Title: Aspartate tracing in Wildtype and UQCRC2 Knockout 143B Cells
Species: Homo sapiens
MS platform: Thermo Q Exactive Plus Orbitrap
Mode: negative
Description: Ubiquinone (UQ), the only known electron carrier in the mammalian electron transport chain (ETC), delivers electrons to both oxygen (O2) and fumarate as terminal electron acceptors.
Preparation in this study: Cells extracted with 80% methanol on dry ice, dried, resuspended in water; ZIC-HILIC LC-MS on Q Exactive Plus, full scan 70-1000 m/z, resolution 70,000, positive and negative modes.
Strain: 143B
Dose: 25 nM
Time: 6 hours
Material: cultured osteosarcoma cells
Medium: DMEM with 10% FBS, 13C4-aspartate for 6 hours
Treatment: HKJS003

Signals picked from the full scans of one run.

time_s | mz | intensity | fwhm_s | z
479 | 806.278 | 1.8e5 | 14 | 1
479 | 173.009 | 4.6e4 | 13 | -
479 | 174.860 | 4.5e4 | 22 | -
479 | 149.044 | 4.1e4 | 20 | -
479 | 127.014 | 3.1e4 | 30 | -
479 | 419.176 | 2.8e4 | 30 | -
479 | 242.103 | 2.5e4 | 32 | -
479 | 236.799 | 2.5e4 | 19 | -
479 | 331.001 | 1.8e5 | 14 | 1
479 | 245.094 | 7.6e4 | 9 | -
480 | 172.009 | 1.3e5 | 14 | -
480 | 306.099 | 1.1e5 | 14 | 1
480 | 194.048 | 5.9e4 | 16 | -
480 | 177.859 | 5.6e4 | 22 | -
480 | 99.924 | 4.8e4 | 24 | -
480 | 213.016 | 4.2e4 | 10 | -
480 | 228.063 | 4.1e4 | 9 | -
480 | 137.034 | 3.6e4 | 33 | -
480 | 268.076 | 3.4e4 | 14 | -
480 | 347.102 | 3.2e4 | 27 | -
480 | 623.106 | 3.1e4 | 20 | -
480 | 244.098 | 2.6e4 | 7 | -
480 | 231.802 | 2.4e4 | 6 | -
480 | 311.099 | 2.3e4 | 13 | -
481 | 242.066 | 7.0e4 | 14 | -
481 | 403.194 | 4.5e4 | 17 | -
481 | 552.175 | 3.7e4 | 13 | 1
482 | 808.276 | 8.0e4 | 13 | 1
482 | 305.103 | 3.6e4 | 13 | -
482 | 179.859 | 3.5e4 | 13 | -
482 | 163.061 | 3.1e4 | 6 | -
482 | 298.114 | 1.2e5 | 15 | -
482 | 550.178 | 1.1e5 | 14 | -
483 | 119.047 | 5.5e4 | 9 | -
483 | 211.942 | 5.1e4 | 20 | -
483 | 243.076 | 4.3e4 | 14 | -
483 | 176.858 | 3.5e4 | 22 | -
483 | 201.076 | 2.9e4 | 11 | -
483 | 159.127 | 2.7e4 | 7 | -
484 | 551.171 | 1.9e5 | 14 | -
484 | 245.923 | 1.6e5 | 20 | -
484 | 247.920 | 1.5e5 | 20 | -
485 | 72.008 | 2.0e5 | 16 | -
485 | 211.083 | 1.3e5 | 19 | -
485 | 209.946 | 1.1e5 | 20 | -
485 | 217.037 | 1.1e5 | 4 | -
485 | 338.019 | 3.4e4 | 17 | -
485 | 319.090 | 3.3e4 | 17 | -
485 | 83.012 | 2.5e4 | 6 | -
485 | 680.243 | 4.9e4 | 10 | -
485 | 336.021 | 3.7e4 | 17 | -
486 | 249.916 | 6.0e4 | 22 | -
486 | 215.016 | 4.8e4 | 7 | -
486 | 866.233 | 3.1e4 | 13 | -
486 | 215.135 | 3.0e4 | 11 | -
486 | 230.800 | 2.4e4 | 6 | -
486 | 682.243 | 2.5e4 | 9 | -
488 | 180.858 | 7.6e4 | 24 | -
488 | 425.145 | 6.0e4 | 10 | 1
488 | 110.925 | 4.2e4 | 11 | -
488 | 126.055 | 2.7e4 | 11 | -
488 | 458.225 | 2.8e4 | 17 | -
489 | 94.924 | 2.5e5 | 10 | -
489 | 919.204 | 9.2e4 | 10 | 1
489 | 211.973 | 8.3e4 | 10 | -
489 | 213.970 | 6.6e4 | 10 | -
489 | 174.946 | 6.1e4 | 16 | -
489 | 217.018 | 5.8e4 | 19 | -
489 | 161.841 | 4.8e4 | 16 | -
489 | 93.044 | 4.7e4 | 24 | -
489 | 166.038 | 4.0e4 | 7 | -
489 | 132.945 | 3.9e4 | 10 | -
489 | 211.000 | 3.6e4 | 9 | -
489 | 110.071 | 3.3e4 | 7 | -
489 | 243.159 | 2.7e4 | 11 | -
489 | 127.013 | 2.7e4 | 6 | -
489 | 182.860 | 2.5e4 | 6 | -
489 | 112.050 | 2.4e4 | 6 | -
489 | 352.027 | 4.1e4 | 23 | -
491 | 98.965 | 2.5e5 | 24 | -
491 | 196.064 | 2.5e5 | 33 | -
491 | 210.931 | 2.1e5 | 11 | -
491 | 168.831 | 1.8e5 | 11 | -
491 | 167.833 | 1.4e5 | 11 | -
491 | 128.891 | 9.7e4 | 7 | -
491 | 130.888 | 9.5e4 | 9 | -
491 | 198.953 | 7.9e4 | 9 | -
491 | 154.946 | 6.7e4 | 14 | -
491 | 209.933 | 5.7e4 | 10 | -
491 | 159.844 | 4.6e4 | 6 | -
491 | 132.885 | 4.4e4 | 6 | -
491 | 330.919 | 3.0e4 | 7 | -
491 | 170.828 | 3.0e4 | 7 | -
491 | 603.158 | 2.6e4 | 10 | -
491 | 320.007 | 2.4e4 | 11 | -
491 | 248.053 | 1.6e5 | 33 | -
491 | 245.043 | 1.4e5 | 12 | -
491 | 288.908 | 4.4e4 | 7 | -
491 | 233.923 | 2.7e4 | 7 | -
491 | 356.016 | 2.4e4 | 7 | -
492 | 232.924 | 1.7e5 | 7 | -
492 | 187.071 | 1.3e5 | 13 | -
492 | 282.065 | 1.2e5 | 16 | 1
492 | 172.957 | 1.1e5 | 13 | -
492 | 286.911 | 8.9e4 | 7 | -
492 | 119.034 | 6.2e4 | 36 | -
492 | 245.958 | 5.2e4 | 14 | -
492 | 318.009 | 4.4e4 | 10 | -
492 | 172.829 | 4.1e4 | 19 | -
492 | 318.041 | 3.9e4 | 11 | -
492 | 108.900 | 3.7e4 | 16 | -
492 | 131.045 | 3.2e4 | 13 | -
492 | 268.901 | 3.2e4 | 7 | -
492 | 247.954 | 3.1e4 | 16 | -
492 | 246.956 | 2.5e4 | 14 | -
492 | 319.006 | 1.7e5 | 11 | -
492 | 258.982 | 1.3e5 | 22 | -
492 | 321.003 | 5.9e4 | 10 | -
492 | 258.920 | 4.5e4 | 7 | -
492 | 312.908 | 4.5e4 | 7 | 1
492 | 579.030 | 3.1e4 | 13 | 1
493 | 283.029 | 1.6e5 | 13 | -
493 | 260.980 | 1.6e5 | 13 | -
493 | 215.023 | 1.1e5 | 20 | -
493 | 238.984 | 9.6e4 | 5 | -
493 | 361.007 | 9.6e4 | 22 | 1
493 | 418.111 | 7.5e4 | 31 | -
493 | 226.001 | 5.8e4 | 10 | -
493 | 105.018 | 5.0e4 | 105 | -
493 | 479.116 | 4.2e4 | 22 | -
493 | 282.033 | 4.1e4 | 10 | -
493 | 215.011 | 3.5e4 | 7 | -
493 | 177.039 | 3.0e4 | 17 | -
493 | 435.172 | 2.5e4 | 16 | -
493 | 322.066 | 2.3e4 | 6 | -
493 | 192.102 | 2.3e4 | 6 | -
494 | 240.981 | 4.9e4 | 7 | -
494 | 247.040 | 4.6e4 | 13 | -
494 | 275.929 | 4.1e4 | 10 | -
494 | 274.931 | 3.1e4 | 7 | -
494 | 299.024 | 2.7e4 | 12 | -
494 | 598.013 | 2.6e4 | 14 | -
495 | 135.893 | 1.8e5 | 39 | -
495 | 578.027 | 1.7e5 | 10 | -
495 | 720.060 | 1.2e5 | 13 | 1
495 | 273.932 | 5.8e4 | 9 | -
495 | 793.171 | 5.3e4 | 10 | -
495 | 168.835 | 5.1e4 | 7 | -
495 | 393.022 | 4.4e4 | 10 | -
495 | 172.141 | 4.1e4 | 9 | -
495 | 272.935 | 3.4e4 | 9 | -
495 | 360.010 | 3.3e4 | 13 | -
495 | 218.077 | 3.1e4 | 17 | -
495 | 274.086 | 2.9e4 | 14 | -
495 | 236.957 | 2.7e4 | 11 | -
495 | 391.024 | 3.2e4 | 12 | -
495 | 404.014 | 2.5e4 | 10 | -
495 | 407.035 | 2.3e4 | 9 | -
496 | 134.864 | 2.5e5 | 44 | -
496 | 154.868 | 1.5e5 | 30 | -
496 | 128.053 | 1.5e5 | 6 | -
496 | 164.835 | 1.1e5 | 7 | -
496 | 132.899 | 9.1e4 | 37 | -
496 | 318.076 | 7.5e4 | 15 | 1
496 | 167.836 | 5.3e4 | 6 | -
496 | 333.059 | 5.0e4 | 11 | -
496 | 137.096 | 3.1e4 | 10 | -
496 | 348.106 | 2.6e4 | 11 | -
496 | 352.076 | 2.4e4 | 10 | -
497 | 245.077 | 1.3e5 | 7 | -
498 | 145.003 | 8.4e4 | 6 | -
498 | 201.801 | 5.5e4 | 7 | -
498 | 246.020 | 4.9e4 | 11 | -
498 | 185.980 | 4.3e4 | 7 | -
498 | 316.114 | 3.4e4 | 10 | -
498 | 314.112 | 2.9e4 | 5 | -
498 | 100.039 | 2.5e4 | 6 | -
498 | 138.859 | 2.5e4 | 9 | -
498 | 349.077 | 2.7e5 | 7 | 1
498 | 385.023 | 1.3e5 | 9 | 1
498 | 367.081 | 4.3e4 | 9 | -
498 | 662.603 | 2.8e4 | 10 | -
498 | 221.927 | 2.5e4 | 11 | -
498 | 336.094 | 2.4e4 | 11 | -
499 | 199.804 | 2.5e5 | 14 | -
499 | 383.027 | 1.9e5 | 9 | -
499 | 191.019 | 1.8e5 | 100 | -
499 | 457.167 | 1.8e5 | 12 | 1
499 | 181.028 | 1.6e5 | 13 | -
499 | 231.098 | 1.6e5 | 17 | 1
499 | 136.862 | 1.2e5 | 47 | -
499 | 384.024 | 1.1e5 | 10 | -
499 | 202.082 | 9.3e4 | 13 | -
499 | 137.890 | 9.0e4 | 13 | -
499 | 517.127 | 8.1e4 | 8 | 1
499 | 333.110 | 7.8e4 | 11 | -
499 | 808.170 | 6.7e4 | 9 | -
499 | 153.867 | 6.0e4 | 7 | -
499 | 293.010 | 6.0e4 | 11 | -
499 | 319.026 | 5.7e4 | 13 | -
499 | 219.931 | 5.5e4 | 14 | -
499 | 218.993 | 5.4e4 | 10 | -
499 | 156.065 | 4.6e4 | 24 | -
499 | 173.044 | 4.6e4 | 24 | -
499 | 137.023 | 4.2e4 | 24 | -
499 | 155.864 | 3.6e4 | 11 | -
499 | 760.079 | 3.5e4 | 7 | -
499 | 873.188 | 3.2e4 | 10 | -
499 | 82.953 | 3.1e4 | 6 | -
499 | 295.007 | 2.9e4 | 9 | -
499 | 528.204 | 2.5e4 | 10 | -
499 | 259.141 | 2.5e4 | 10 | -
499 | 385.091 | 2.6e4 | 9 | -
501 | 205.016 | 2.4e5 | 10 | -
501 | 145.068 | 2.1e5 | 19 | -
501 | 145.043 | 1.5e5 | 6 | -
501 | 181.037 | 1.2e5 | 14 | -
501 | 257.077 | 8.0e4 | 14 | -
501 | 368.108 | 6.7e4 | 14 | -
501 | 183.034 | 5.2e4 | 10 | -
501 | 158.089 | 3.7e4 | 13 | -
501 | 99.044 | 3.6e4 | 9 | -
501 | 830.151 | 3.5e4 | 6 | -
501 | 220.929 | 3.4e4 | 11 | -
501 | 74.992 | 3.3e4 | 9 | -
501 | 402.164 | 3.2e4 | 14 | -
501 | 387.019 | 3.0e4 | 10 | -
501 | 174.076 | 2.9e4 | 7 | -
501 | 168.102 | 2.9e4 | 6 | -
501 | 297.279 | 2.7e4 | 6 | -
501 | 371.071 | 6.2e4 | 9 | -
501 | 551.078 | 4.5e4 | 9 | 1
501 | 411.077 | 2.4e4 | 13 | -
502 | 291.131 | 1.4e5 | 10 | -
502 | 607.227 | 7.2e4 | 11 | 1
502 | 97.039 | 6.8e4 | 13 | -
502 | 461.167 | 6.2e4 | 10 | -
502 | 265.020 | 5.1e4 | 10 | -
502 | 313.100 | 4.5e4 | 14 | -
502 | 332.114 | 3.2e4 | 9 | -
502 | 117.074 | 2.4e4 | 6 | -
502 | 373.068 | 2.4e4 | 9 | -
502 | 309.109 | 4.2e4 | 17 | -
503 | 167.042 | 2.1e5 | 14 | -
503 | 84.044 | 1.5e5 | 14 | -
503 | 275.088 | 1.1e5 | 17 | 1
503 | 181.965 | 8.4e4 | 13 | -
503 | 141.979 | 8.3e4 | 14 | -
503 | 128.047 | 6.8e4 | 13 | -
503 | 86.023 | 6.1e4 | 23 | -
503 | 219.069 | 5.6e4 | 14 | -
503 | 168.014 | 5.4e4 | 14 | -
503 | 99.055 | 5.2e4 | 17 | -
503 | 88.002 | 4.7e4 | 133 | -
503 | 72.992 | 4.2e4 | 16 | -
503 | 97.148 | 3.5e4 | 7 | -
503 | 241.011 | 3.5e4 | 16 | -
503 | 315.100 | 3.2e4 | 13 | -
503 | 349.046 | 3.0e4 | 10 | -
503 | 385.146 | 2.6e4 | 9 | -
504 | 493.119 | 2.5e5 | 9 | 1
504 | 356.149 | 1.6e5 | 10 | 1
504 | 366.108 | 1.3e5 | 16 | -
504 | 329.086 | 1.1e5 | 9 | 1
504 | 627.220 | 7.8e4 | 8 | 1
504 | 481.164 | 6.4e4 | 7 | 1
504 | 457.129 | 3.3e4 | 10 | -
504 | 382.047 | 3.0e4 | 10 | -
504 | 434.134 | 2.6e4 | 21 | -
505 | 377.085 | 2.0e5 | 16 | -
505 | 458.125 | 1.2e5 | 8 | 1
505 | 108.011 | 9.8e4 | 13 | -
505 | 787.116 | 6.1e4 | 9 | -
505 | 107.024 | 6.1e4 | 7 | -
505 | 347.050 | 5.7e4 | 10 | -
505 | 439.116 | 4.8e4 | 10 | -
505 | 432.128 | 4.7e4 | 9 | -
505 | 276.063 | 4.6e4 | 9 | -
505 | 422.120 | 4.5e4 | 6 | 1
505 | 497.137 | 3.4e4 | 6 | -
505 | 661.170 | 3.4e4 | 9 | 1
505 | 330.024 | 3.2e4 | 11 | -
505 | 278.981 | 3.0e4 | 10 | -
505 | 123.080 | 2.8e4 | 10 | -
505 | 328.022 | 2.5e4 | 11 | -
505 | 228.168 | 2.4e4 | 6 | -
505 | 606.165 | 4.9e4 | 7 | 1
505 | 440.112 | 4.1e4 | 11 | -
505 | 356.050 | 4.1e4 | 13 | -
506 | 302.099 | 2.3e5 | 13 | 1
506 | 436.112 | 1.7e5 | 10 | 1
506 | 145.117 | 1.4e5 | 14 | -
506 | 145.070 | 1.2e5 | 11 | -
506 | 83.024 | 7.7e4 | 6 | -
506 | 379.082 | 7.3e4 | 15 | -
506 | 125.898 | 5.8e4 | 10 | -
506 | 460.109 | 5.8e4 | 10 | 1
506 | 136.050 | 4.9e4 | 6 | -
506 | 215.128 | 4.4e4 | 27 | -
506 | 127.039 | 4.0e4 | 33 | -
506 | 92.024 | 4.0e4 | 6 | -
506 | 187.133 | 3.6e4 | 16 | -
506 | 123.996 | 3.4e4 | 9 | -
506 | 168.049 | 3.1e4 | 6 | -
507 | 585.109 | 3.1e4 | 9 | -
507 | 640.116 | 2.6e4 | 10 | 1
508 | 438.114 | 1.9e5 | 10 | -
508 | 472.065 | 1.1e5 | 9 | 1
508 | 165.018 | 9.8e4 | 33 | -
508 | 100.932 | 7.9e4 | 13 | -
508 | 383.099 | 6.4e4 | 16 | -
508 | 182.985 | 5.1e4 | 11 | -
508 | 507.149 | 4.1e4 | 10 | -
508 | 127.896 | 4.0e4 | 9 | -
508 | 96.008 | 3.9e4 | 23 | -
508 | 128.029 | 3.4e4 | 6 | -
508 | 243.966 | 3.4e4 | 9 | -
508 | 211.133 | 3.1e4 | 9 | -
508 | 81.044 | 2.6e4 | 7 | -
508 | 335.095 | 1.9e5 | 13 | 1
508 | 417.060 | 1.3e5 | 9 | 1
508 | 308.032 | 6.2e4 | 11 | -
508 | 439.054 | 5.0e4 | 7 | -
508 | 272.008 | 2.9e4 | 11 | -
508 | 586.172 | 2.4e4 | 10 | -
509 | 125.005 | 2.3e5 | 14 | -
509 | 451.010 | 7.5e4 | 10 | 1
509 | 272.999 | 7.5e4 | 10 | -
509 | 157.115 | 5.6e4 | 7 | -
509 | 90.932 | 4.2e4 | 24 | -
509 | 431.951 | 4.0e4 | 9 | -
509 | 433.974 | 2.8e4 | 6 | -
509 | 233.067 | 2.4e4 | 10 | -
509 | 543.001 | 4.1e4 | 8 | -
509 | 564.056 | 2.7e4 | 9 | 1
509 | 646.048 | 2.3e4 | 7 | -
511 | 396.005 | 1.7e5 | 8 | 1
511 | 188.046 | 1.2e5 | 9 | -
511 | 286.977 | 9.8e4 | 10 | -
511 | 106.979 | 9.3e4 | 11 | -
511 | 429.955 | 8.4e4 | 10 | -
511 | 418.000 | 7.0e4 | 10 | -
511 | 116.034 | 7.0e4 | 33 | -
511 | 521.033 | 6.6e4 | 7 | -
511 | 270.076 | 6.5e4 | 7 | -
511 | 115.919 | 5.3e4 | 14 | -
511 | 162.957 | 4.6e4 | 41 | -
511 | 194.905 | 4.4e4 | 27 | -
511 | 251.017 | 3.6e4 | 9 | -
511 | 359.168 | 3.5e4 | 14 | -
511 | 159.129 | 3.5e4 | 16 | -
511 | 192.102 | 3.3e4 | 11 | -
511 | 378.088 | 3.2e4 | 16 | -
511 | 321.130 | 2.7e4 | 14 | -
511 | 500.053 | 2.6e4 | 6 | -
511 | 396.018 | 2.4e4 | 9 | -
511 | 255.250 | 2.3e4 | 19 | -
511 | 576.952 | 4.0e4 | 10 | 1
511 | 430.954 | 3.3e4 | 10 | -
511 | 482.090 | 2.5e4 | 9 | -
512 | 124.011 | 1.6e5 | 11 | -
512 | 116.927 | 1.3e5 | 21 | -
512 | 145.049 | 1.2e5 | 41 | -
512 | 124.013 | 1.1e5 | 16 | -
512 | 125.003 | 9.8e4 | 13 | -
512 | 189.052 | 6.6e4 | 11 | -
512 | 81.952 | 6.5e4 | 13 | -
512 | 487.010 | 4.6e4 | 11 | 1
512 | 624.065 | 4.5e4 | 7 | 1
512 | 475.054 | 3.2e4 | 10 | -
512 | 117.074 | 3.0e4 | 9 | -
512 | 404.104 | 2.6e4 | 13 | -
512 | 499.051 | 1.2e5 | 7 | -
512 | 287.981 | 5.9e4 | 9 | -
512 | 501.046 | 2.8e4 | 7 | -
512 | 374.036 | 2.6e4 | 7 | -
512 | 600.056 | 2.4e4 | 7 | -
513 | 232.065 | 1.4e5 | 11 | -
513 | 235.075 | 9.8e4 | 11 | -
513 | 91.029 | 4.4e4 | 10 | -
513 | 113.034 | 3.8e4 | 19 | -
513 | 143.034 | 3.4e4 | 7 | -
513 | 156.138 | 3.0e4 | 6 | -
513 | 137.096 | 3.0e4 | 10 | -
513 | 133.064 | 2.9e4 | 9 | -
514 | 453.073 | 1.7e5 | 9 | -
514 | 578.088 | 8.2e4 | 7 | 1
514 | 530.172 | 4.7e4 | 9 | 1
514 | 682.117 | 3.5e4 | 7 | 1
514 | 612.025 | 3.4e4 | 10 | -
514 | 474.114 | 3.3e4 | 10 | -
515 | 313.071 | 9.5e4 | 9 | -
515 | 100.075 | 7.6e4 | 11 | -
515 | 126.055 | 6.6e4 | 17 | -
515 | 159.126 | 4.5e4 | 21 | -
515 | 193.072 | 4.1e4 | 11 | -
515 | 249.055 | 4.0e4 | 14 | -
515 | 123.961 | 3.8e4 | 7 | -
515 | 556.105 | 3.5e4 | 7 | 1
515 | 149.985 | 2.8e4 | 7 | -
